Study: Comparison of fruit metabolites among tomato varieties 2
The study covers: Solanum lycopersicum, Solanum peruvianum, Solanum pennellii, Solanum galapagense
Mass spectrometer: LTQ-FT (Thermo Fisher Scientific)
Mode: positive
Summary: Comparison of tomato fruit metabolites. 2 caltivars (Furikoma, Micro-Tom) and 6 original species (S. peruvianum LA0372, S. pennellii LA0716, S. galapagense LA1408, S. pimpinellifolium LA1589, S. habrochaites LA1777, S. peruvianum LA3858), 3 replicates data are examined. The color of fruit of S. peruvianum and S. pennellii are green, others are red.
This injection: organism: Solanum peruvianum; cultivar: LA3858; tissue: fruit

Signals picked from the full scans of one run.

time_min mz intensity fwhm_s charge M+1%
20.11 756.465 1.4e5 9 - -
20.14 525.780 3.3e6 9 2 56
20.14 525.771 5.0e5 9 1 13
20.14 376.041 2.4e5 12 - -
20.14 1050.514 2.2e5 9 1 62
20.14 594.390 1.6e5 9 1 29
20.14 888.508 1.5e5 9 1 31
20.14 594.418 8.9e4 9 1 40
20.14 459.760 8.4e4 9 - -
20.17 535.279 4.9e5 9 1 26
20.17 526.272 1.4e5 9 2 45
20.17 464.210 6.9e4 5 - -
20.20 533.262 3.8e5 9 1 19
20.20 446.183 2.9e5 7 1 16
20.20 142.098 6.7e4 16 - -
20.23 540.767 9.3e5 7 2 55
20.23 624.378 7.6e5 7 1 32
20.23 1080.535 6.6e5 7 1 60
20.23 619.213 2.5e5 11 - -
20.23 549.282 2.3e5 7 2 45
20.23 1034.568 1.0e5 6 - -
20.26 337.187 2.0e5 8 - -
20.29 235.181 3.4e5 35 1 17
20.29 376.039 3.3e5 18 1 17
20.33 609.286 3.2e5 49 - -
20.36 378.036 3.8e5 97 1 12
20.36 560.764 1.0e5 6 - -
20.36 664.371 1.0e5 6 - -
20.36 142.098 7.5e4 20 - -
20.40 554.782 5.3e5 10 2 60
20.40 476.192 4.0e5 8 1 18
20.40 652.408 3.9e5 14 1 40
20.40 235.181 3.5e5 20 - -
20.43 1106.547 3.9e5 8 1 56
20.43 650.393 3.7e5 8 1 36
20.43 553.775 3.6e5 8 2 58
20.46 569.788 7.4e4 11 2 74
20.46 492.188 7.4e4 8 - -
20.46 1080.565 7.3e4 8 1 56
20.52 1050.563 4.1e5 8 1 49
20.52 594.403 3.3e5 8 1 32
20.52 526.281 2.1e5 11 - -
20.52 518.283 1.2e5 8 - -
20.55 517.785 8.5e5 6 - -
20.55 1052.581 4.3e5 8 - -
20.55 295.104 7.7e4 8 - -
20.59 1122.548 2.0e6 8 1 62
20.59 561.774 1.9e6 8 2 59
20.59 666.391 1.7e6 8 1 35
20.59 579.412 2.8e5 6 - -
20.59 720.044 1.8e5 8 - -
20.59 1034.573 1.7e5 6 - -
20.59 526.297 1.7e5 6 - -
20.59 720.378 8.9e4 11 - -
20.59 570.789 8.4e4 6 - -
20.59 517.778 6.9e4 8 - -
20.62 744.040 2.7e5 9 3 99
20.65 457.159 8.5e5 11 1 9
20.65 1108.512 3.6e5 9 1 68
20.65 946.518 1.7e5 11 - -
20.65 295.104 1.7e5 7 - -
20.65 652.427 1.0e5 5 - -
20.68 554.783 4.8e6 7 2 57
20.68 1108.569 4.0e6 13 1 63
20.68 652.410 3.9e6 9 1 39
20.68 739.380 1.2e6 5 3 99
20.68 554.774 7.1e5 7 2 45
20.68 563.298 6.1e5 9 2 49
20.68 490.357 3.0e5 7 - -
20.68 473.758 3.0e5 7 2 45
20.68 814.471 1.7e5 7 - -
20.68 563.287 9.7e4 7 2 59
20.68 325.115 7.9e4 7 - -
20.71 1050.563 2.6e5 7 1 56
20.71 560.767 1.6e5 7 - -
20.71 976.521 1.1e5 7 1 54
20.71 636.416 1.0e5 5 - -
20.74 235.181 3.2e5 11 - -
20.77 725.325 8.4e4 6 - -
20.83 376.040 3.4e5 26 1 14
20.83 609.286 2.9e5 24 - -
20.90 570.285 1.3e5 13 2 101
20.92 480.745 1.8e5 10 - -
20.96 561.774 5.2e6 8 2 59
20.96 1122.548 4.8e6 8 1 64
20.96 666.390 4.3e6 8 1 40
20.96 748.702 2.3e6 8 3 120
20.96 1123.058 1.1e6 8 - -
20.96 561.765 9.5e5 8 2 51
20.96 235.181 3.3e5 13 - -
20.96 376.041 2.7e5 11 - -
20.96 378.038 2.4e5 11 - -
20.96 828.450 2.0e5 8 1 33
20.96 1123.492 1.9e5 6 1 44
20.96 667.374 1.0e5 8 - -
20.96 504.332 9.8e4 11 - -
20.96 961.502 9.6e4 8 - -
21.02 142.098 7.7e4 53 - -
21.08 606.367 1.3e5 8 - -
21.08 1359.655 1.1e5 10 1 66
21.08 531.762 1.0e5 8 - -
21.15 448.212 1.2e5 8 - -
21.18 702.810 1.8e5 8 2 85
21.18 948.464 1.4e5 8 1 50
21.22 554.781 1.5e5 8 - -
21.28 1046.555 3.0e5 7 1 50
21.28 523.781 1.3e5 7 2 42
21.28 590.406 1.2e5 7 1 27
21.28 142.098 7.9e4 31 - -
21.34 448.212 2.4e5 7 - -
21.37 142.098 7.0e4 12 - -
21.40 723.814 8.6e4 8 2 55
21.43 505.135 3.7e5 12 1 20
21.43 951.483 3.2e5 8 1 48
21.43 1194.560 7.1e4 14 2 138
21.51 724.822 1.0e5 9 2 78
21.51 1048.536 1.0e5 20 1 45
21.54 378.035 3.6e5 44 - -
21.54 235.181 3.3e5 8 - -
21.54 561.789 1.1e5 6 2 60
21.54 592.385 7.6e4 18 1 37
21.61 235.181 3.6e5 52 1 13
21.64 609.283 3.4e5 61 1 36
21.64 380.033 1.0e5 46 1 19
21.64 811.421 7.4e4 74 - -
21.67 235.181 3.3e5 7 1 14
21.73 507.150 4.5e5 9 1 27
21.73 507.143 6.8e4 7 - -
21.76 378.036 3.5e5 29 - -
21.76 1090.547 1.3e5 8 1 57
21.76 545.776 1.1e5 8 2 63
21.76 634.397 1.0e5 8 - -
21.79 376.039 3.5e5 71 - -
21.79 737.415 1.4e5 8 - -
21.83 1106.543 7.3e4 6 2 110
21.86 462.192 7.4e4 6 - -
21.89 489.141 1.8e5 7 - -
21.92 1032.545 2.1e6 7 1 57
21.92 516.774 1.3e6 7 2 52
21.92 576.391 1.3e6 7 1 31
21.92 715.819 3.2e5 7 2 76
21.92 457.157 2.7e5 7 - -
21.92 525.288 2.2e5 7 2 48
21.92 974.481 2.1e5 7 1 44
21.92 142.098 9.9e4 20 - -
21.92 414.338 9.7e4 7 - -
21.92 870.490 7.7e4 7 - -
21.92 435.748 7.1e4 7 - -
21.95 235.181 3.1e5 16 - -
21.95 519.152 2.1e5 7 - -
22.00 1064.579 4.3e5 7 1 52
22.00 532.789 3.9e5 5 2 59
22.00 142.098 8.7e4 23 - -
22.03 546.785 3.0e6 7 2 59
22.03 1092.571 2.9e6 7 1 63
22.03 636.414 2.4e6 7 1 38
22.03 555.300 4.5e5 7 2 47
22.03 546.776 4.3e5 7 2 42
22.03 728.718 3.8e5 7 3 139
22.03 474.361 2.1e5 7 - -
22.03 798.474 1.5e5 7 - -
22.03 930.520 1.2e5 7 - -
22.09 610.291 7.7e4 12 - -
22.15 960.524 8.6e5 5 1 55
22.15 526.296 3.8e5 19 2 42
22.15 1197.609 1.2e5 7 - -
22.15 507.152 9.3e4 7 - -
22.17 578.407 6.2e6 14 1 57
22.17 517.782 6.0e6 5 2 57
22.17 457.157 1.0e6 11 1 19
22.17 416.354 6.0e5 7 - -
22.20 1034.566 2.0e7 9 1 65
22.20 690.045 8.9e6 9 3 119
22.20 1035.075 4.3e6 7 1 26
22.20 578.396 8.4e5 11 1 31
22.20 740.469 6.4e5 9 1 33
22.20 690.396 3.6e5 6 - -
22.20 417.359 2.8e5 9 - -
22.20 518.275 2.3e5 14 2 52
22.20 619.216 2.2e5 9 1 56
22.20 295.103 1.7e5 11 - -
22.20 416.348 1.4e5 9 - -
22.20 359.747 1.4e5 11 - -
22.20 526.286 9.5e4 16 - -
22.24 578.410 1.1e7 9 1 33
22.24 517.776 1.9e6 7 1 6
22.24 1034.521 1.1e6 9 1 70
22.24 436.758 6.8e5 9 2 32
22.24 872.516 5.3e5 11 - -
22.24 695.724 5.2e5 9 3 116
22.24 526.300 5.1e5 13 - -
22.24 451.764 2.5e5 9 - -
22.24 690.345 1.9e5 9 - -
22.24 457.149 1.5e5 9 - -
22.24 325.115 1.3e5 7 - -
22.24 436.754 1.2e5 12 - -
22.24 519.286 1.2e5 13 - -
22.27 1034.492 4.6e5 12 1 49
22.27 709.716 1.3e5 11 - -
22.30 1092.577 3.2e5 11 1 49
